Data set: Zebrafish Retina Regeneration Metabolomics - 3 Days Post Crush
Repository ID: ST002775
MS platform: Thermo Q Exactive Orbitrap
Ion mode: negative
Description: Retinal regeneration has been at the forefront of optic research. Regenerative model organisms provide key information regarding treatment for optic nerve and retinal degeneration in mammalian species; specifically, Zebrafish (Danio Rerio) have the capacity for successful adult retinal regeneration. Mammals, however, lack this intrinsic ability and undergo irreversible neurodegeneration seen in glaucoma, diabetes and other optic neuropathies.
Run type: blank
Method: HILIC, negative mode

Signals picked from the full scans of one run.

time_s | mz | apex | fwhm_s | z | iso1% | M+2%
709 | 215.859 | 3.1e4 | 13 | - | - | -
710 | 234.929 | 1.5e5 | 49 | - | - | -
710 | 141.923 | 9.7e4 | 66 | - | - | -
710 | 232.919 | 4.6e4 | 39 | - | - | -
710 | 148.023 | 3.7e4 | 5 | - | - | -
710 | 282.252 | 3.7e4 | 7 | - | - | -
710 | 88.003 | 3.4e4 | 14 | - | - | -
710 | 191.092 | 2.9e4 | 7 | - | - | -
711 | 116.914 | 9.1e4 | 13 | - | - | -
711 | 235.921 | 7.1e4 | 45 | - | - | -
711 | 117.925 | 6.0e4 | 19 | - | - | -
711 | 146.053 | 5.1e4 | 12 | - | - | -
711 | 147.029 | 5.0e4 | 7 | - | - | -
711 | 353.217 | 4.5e4 | 77 | - | - | -
711 | 254.907 | 4.2e4 | 12 | - | - | -
711 | 125.024 | 3.4e4 | 90 | - | - | -
711 | 133.016 | 3.0e4 | 8 | - | - | -
711 | 134.865 | 3.0e4 | 8 | - | - | -
713 | 141.020 | 5.6e4 | 7 | - | - | -
713 | 249.150 | 5.3e4 | 51 | - | - | -
713 | 136.936 | 3.7e4 | 70 | - | - | -
713 | 160.954 | 3.2e4 | 4 | - | - | -
714 | 116.914 | 1.1e5 | 28 | - | - | -
714 | 251.149 | 5.0e4 | 21 | - | - | -
714 | 97.930 | 3.3e4 | 15 | - | - | -
715 | 161.941 | 6.1e4 | 45 | - | - | -
715 | 116.034 | 5.3e4 | 77 | - | - | -
715 | 334.994 | 4.5e4 | 39 | - | - | -
715 | 175.087 | 3.8e4 | 8 | - | - | -
716 | 311.957 | 4.5e4 | 45 | - | - | -
716 | 156.894 | 4.5e4 | 30 | - | - | -
716 | 176.127 | 4.3e4 | 44 | - | - | -
716 | 218.858 | 3.5e4 | 10 | - | - | -
717 | 316.983 | 1.2e5 | 38 | - | - | -
717 | 215.017 | 9.2e4 | 65 | - | - | -
717 | 337.237 | 8.1e4 | 34 | - | - | -
717 | 257.961 | 7.4e4 | 45 | - | - | -
717 | 167.065 | 7.3e4 | 68 | - | - | -
717 | 141.020 | 6.4e4 | 6 | - | - | -
717 | 389.165 | 4.6e4 | 36 | - | - | -
717 | 474.855 | 4.6e4 | 15 | - | - | -
717 | 122.022 | 4.5e4 | 7 | - | - | -
717 | 166.993 | 4.5e4 | 20 | - | - | -
717 | 113.988 | 4.4e4 | 17 | - | - | -
717 | 149.060 | 4.2e4 | 31 | - | - | -
717 | 264.161 | 4.2e4 | 51 | - | - | -
717 | 206.155 | 4.1e4 | 44 | - | - | -
717 | 264.940 | 3.9e4 | 12 | - | - | -
718 | 372.843 | 4.7e4 | 36 | - | - | -
718 | 207.114 | 4.2e4 | 19 | - | - | -
719 | 365.268 | 5.3e4 | 61 | - | - | -
719 | 112.039 | 4.7e4 | 41 | - | - | -
719 | 228.205 | 4.4e4 | 34 | - | - | -
719 | 220.147 | 3.6e4 | 14 | - | - | -
720 | 221.122 | 4.1e4 | 35 | - | - | -
720 | 110.024 | 4.1e4 | 14 | - | - | -
720 | 136.015 | 3.7e4 | 21 | - | - | -
720 | 148.095 | 3.7e4 | 12 | - | - | -
720 | 205.134 | 3.7e4 | 15 | - | - | -
721 | 530.467 | 5.8e4 | 8 | - | - | -
721 | 83.929 | 5.6e4 | 21 | - | - | -
721 | 380.256 | 5.2e4 | 37 | - | - | -
721 | 126.952 | 4.6e4 | 19 | - | - | -
721 | 258.845 | 4.5e4 | 57 | - | - | -
721 | 201.113 | 4.3e4 | 37 | - | - | -
721 | 105.045 | 4.2e4 | 21 | - | - | -
721 | 173.045 | 3.9e4 | 15 | - | - | -
721 | 257.240 | 3.9e4 | 7 | - | - | -
722 | 202.906 | 1.2e5 | 36 | - | - | -
722 | 317.903 | 6.3e4 | 46 | - | - | -
722 | 158.959 | 5.6e4 | 40 | - | - | -
722 | 134.035 | 4.6e4 | 47 | - | - | -
722 | 172.105 | 3.7e4 | 19 | - | - | -
722 | 236.999 | 3.6e4 | 9 | - | - | -
722 | 158.090 | 3.2e4 | 12 | - | - | -
722 | 293.950 | 3.0e4 | 18 | - | - | -
723 | 130.956 | 2.1e5 | 74 | - | - | -
723 | 97.930 | 4.4e4 | 20 | - | - | -
723 | 130.095 | 3.4e4 | 17 | - | - | -
723 | 116.024 | 3.2e4 | 4 | - | - | -
724 | 130.058 | 5.1e4 | 62 | - | - | -
724 | 243.900 | 4.3e4 | 37 | - | - | -
724 | 90.009 | 3.9e4 | 15 | - | - | -
724 | 339.797 | 3.6e4 | 13 | - | - | -
725 | 162.111 | 5.5e4 | 64 | - | - | -
725 | 429.052 | 5.3e4 | 58 | - | - | -
725 | 411.113 | 5.0e4 | 22 | - | - | -
725 | 180.956 | 4.5e4 | 55 | - | - | -
726 | 116.934 | 6.3e4 | 15 | - | - | -
726 | 375.180 | 6.0e4 | 101 | - | - | -
726 | 339.762 | 4.7e4 | 16 | - | - | -
727 | 203.032 | 4.5e4 | 14 | - | - | -
727 | 119.024 | 4.5e4 | 25 | - | - | -
727 | 292.881 | 4.4e4 | 22 | - | - | -
727 | 110.975 | 4.1e4 | 34 | - | - | -
727 | 134.080 | 3.6e4 | 7 | - | - | -
729 | 264.161 | 4.0e4 | 8 | - | - | -
730 | 141.030 | 4.2e4 | 20 | - | - | -
731 | 198.931 | 2.2e5 | 92 | - | - | -
731 | 228.205 | 3.9e4 | 6 | - | - | -
